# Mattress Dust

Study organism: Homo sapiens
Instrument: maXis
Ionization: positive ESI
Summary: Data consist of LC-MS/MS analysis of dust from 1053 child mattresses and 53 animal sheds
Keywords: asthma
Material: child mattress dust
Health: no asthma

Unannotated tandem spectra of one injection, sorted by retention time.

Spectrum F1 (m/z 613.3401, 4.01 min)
<pre>
{303.0479, 5}
{613.3400, 100}
</pre>

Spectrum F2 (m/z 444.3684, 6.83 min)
<pre>
{93.0698, 5}
{95.0851, 10}
{99.0450, 12}
{105.0707, 4}
{107.0881, 5}
{109.1016, 11}
{111.0798, 6}
{113.0610, 5}
{115.9646, 4}
{121.0976, 4}
{123.1168, 7}
{133.1031, 15}
{135.1175, 9}
{137.1007, 5}
{141.1254, 4}
{147.1190, 11}
{151.1086, 5}
{151.1465, 7}
{161.1362, 7}
{163.1449, 6}
{175.1499, 7}
{177.1635, 6}
{181.1567, 4}
{245.2264, 21}
{263.2384, 19}
{307.2632, 100}
{308.2668, 17}
{325.2734, 22}
{326.2755, 9}
{444.3661, 66}
</pre>

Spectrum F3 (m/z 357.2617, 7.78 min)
<pre>
{109.1002, 3}
{130.0485, 2}
{239.2375, 2}
{296.2950, 100}
{297.2996, 27}
{298.2979, 5}
{357.2604, 67}
</pre>

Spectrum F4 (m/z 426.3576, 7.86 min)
<pre>
{109.1027, 6}
{133.1049, 6}
{149.1309, 4}
{173.1320, 4}
{196.0405, 6}
{307.2621, 100}
{308.2659, 27}
{309.2733, 6}
{332.1027, 5}
{426.3549, 20}
</pre>

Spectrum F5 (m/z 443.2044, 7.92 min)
<pre>
{142.9399, 21}
{363.2457, 5}
{443.2033, 100}
</pre>

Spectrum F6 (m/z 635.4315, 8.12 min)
<pre>
{635.2786, 5}
{635.4307, 100}
</pre>

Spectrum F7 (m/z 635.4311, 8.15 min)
<pre>
{635.2858, 9}
{635.4306, 100}
</pre>

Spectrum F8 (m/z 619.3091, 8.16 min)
<pre>
{133.0855, 3}
{499.3656, 12}
{539.3502, 4}
{617.3640, 7}
{619.3098, 100}
</pre>

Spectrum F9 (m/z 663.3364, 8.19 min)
<pre>
{543.3839, 4}
{561.3906, 2}
{563.4007, 2}
{661.3842, 2}
{663.3364, 100}
</pre>

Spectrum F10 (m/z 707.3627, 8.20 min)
<pre>
{588.4196, 3}
{607.4379, 5}
{608.4288, 3}
{707.3625, 100}
</pre>

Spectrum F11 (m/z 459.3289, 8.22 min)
<pre>
{459.3280, 100}
</pre>

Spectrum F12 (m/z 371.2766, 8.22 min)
<pre>
{283.2617, 36}
{284.2664, 12}
{310.3123, 5}
{371.2762, 100}
</pre>

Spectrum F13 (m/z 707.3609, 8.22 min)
<pre>
{587.4067, 6}
{605.4304, 5}
{606.4211, 4}
{607.4213, 4}
{707.3591, 100}
</pre>

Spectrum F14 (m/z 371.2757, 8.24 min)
<pre>
{283.2622, 100}
{284.2651, 34}
{309.2841, 5}
{310.3095, 36}
{311.3095, 5}
{354.3374, 6}
{371.2751, 66}
</pre>

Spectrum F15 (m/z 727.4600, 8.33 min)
<pre>
{727.4597, 100}
</pre>

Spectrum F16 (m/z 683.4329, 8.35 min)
<pre>
{133.0877, 3}
{683.4348, 100}
</pre>

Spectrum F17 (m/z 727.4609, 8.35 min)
<pre>
{727.4590, 100}
</pre>

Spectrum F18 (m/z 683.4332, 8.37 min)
<pre>
{683.4322, 100}
</pre>

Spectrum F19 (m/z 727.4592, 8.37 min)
<pre>
{727.4596, 100}
</pre>

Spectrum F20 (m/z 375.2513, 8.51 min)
<pre>
{283.2623, 5}
{284.2668, 12}
{375.2514, 100}
</pre>

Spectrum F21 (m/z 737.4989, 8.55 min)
<pre>
{737.2584, 1}
{737.5004, 100}
</pre>

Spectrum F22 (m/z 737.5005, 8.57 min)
<pre>
{737.5013, 100}
</pre>

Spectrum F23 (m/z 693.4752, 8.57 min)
<pre>
{693.3663, 1}
{693.4756, 100}
</pre>

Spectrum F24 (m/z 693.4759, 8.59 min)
<pre>
{177.1083, 1}
{693.4759, 100}
</pre>

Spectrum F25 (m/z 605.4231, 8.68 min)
<pre>
{261.2228, 2}
{605.4221, 100}
</pre>

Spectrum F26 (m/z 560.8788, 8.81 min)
<pre>
{133.0869, 100}
{144.0743, 33}
{177.1122, 98}
{221.1396, 41}
{333.1854, 59}
{403.2287, 33}
</pre>

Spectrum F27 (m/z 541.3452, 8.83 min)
<pre>
{133.0856, 6}
{177.1122, 4}
{283.2616, 4}
{289.1584, 5}
{333.1915, 4}
{375.2015, 4}
{457.3135, 3}
{541.3445, 100}
</pre>

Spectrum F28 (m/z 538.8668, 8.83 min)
<pre>
{102.0689, 43}
{133.0864, 100}
{144.0823, 28}
{166.0894, 48}
{177.1119, 53}
{188.1038, 32}
{221.1382, 32}
{283.2583, 42}
{289.1619, 46}
{333.1895, 38}
{375.2047, 31}
{377.2198, 33}
</pre>

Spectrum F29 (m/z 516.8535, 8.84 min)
<pre>
{133.0872, 100}
{144.0767, 45}
{166.0926, 27}
{177.1115, 43}
{188.1037, 34}
{311.2933, 41}
{333.1884, 60}
{377.2145, 34}
{399.2790, 26}
</pre>

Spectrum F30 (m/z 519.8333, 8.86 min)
<pre>
{133.0856, 10}
{162.9891, 11}
{181.0013, 9}
{333.1902, 9}
{359.2070, 16}
{375.1967, 8}
{422.2164, 7}
{517.3704, 59}
{519.8324, 100}
</pre>

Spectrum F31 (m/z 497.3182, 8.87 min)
<pre>
{133.0869, 9}
{144.0770, 4}
{166.0878, 2}
{177.1132, 6}
{221.1397, 3}
{289.1611, 5}
{333.1854, 5}
{375.1917, 3}
{377.2104, 4}
{385.2603, 3}
{427.2086, 3}
{494.8170, 4}
{497.3179, 100}
</pre>

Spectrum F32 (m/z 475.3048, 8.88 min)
<pre>
{133.0840, 8}
{144.0779, 4}
{166.0902, 5}
{177.1124, 11}
{243.1221, 3}
{289.1668, 3}
{311.2917, 3}
{333.1838, 7}
{334.1904, 3}
{377.2078, 3}
{463.2481, 3}
{472.7924, 4}
{473.3452, 24}
{475.3037, 100}
</pre>

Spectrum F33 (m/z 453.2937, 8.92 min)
<pre>
{133.0838, 7}
{144.0776, 9}
{177.1101, 5}
{217.1062, 5}
{289.1643, 5}
{333.1903, 9}
{377.2148, 7}
{450.7881, 9}
{451.2963, 5}
{453.2942, 100}
</pre>

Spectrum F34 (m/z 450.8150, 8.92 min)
<pre>
{144.0772, 100}
{177.1120, 86}
{188.1037, 55}
{333.1876, 78}
{377.2088, 93}
{437.2338, 62}
</pre>

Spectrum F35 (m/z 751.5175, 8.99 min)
<pre>
{751.3588, 1}
{751.5159, 100}
</pre>

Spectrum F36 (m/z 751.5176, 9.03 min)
<pre>
{751.5145, 100}
</pre>

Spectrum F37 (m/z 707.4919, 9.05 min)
<pre>
{707.4896, 100}
</pre>

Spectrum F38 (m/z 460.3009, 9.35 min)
<pre>
{133.0894, 14}
{377.2092, 11}
{460.3011, 100}
</pre>

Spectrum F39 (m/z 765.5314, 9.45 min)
<pre>
{765.5305, 100}
</pre>

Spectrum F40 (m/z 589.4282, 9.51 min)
<pre>
{411.3647, 3}
{589.4254, 100}
</pre>
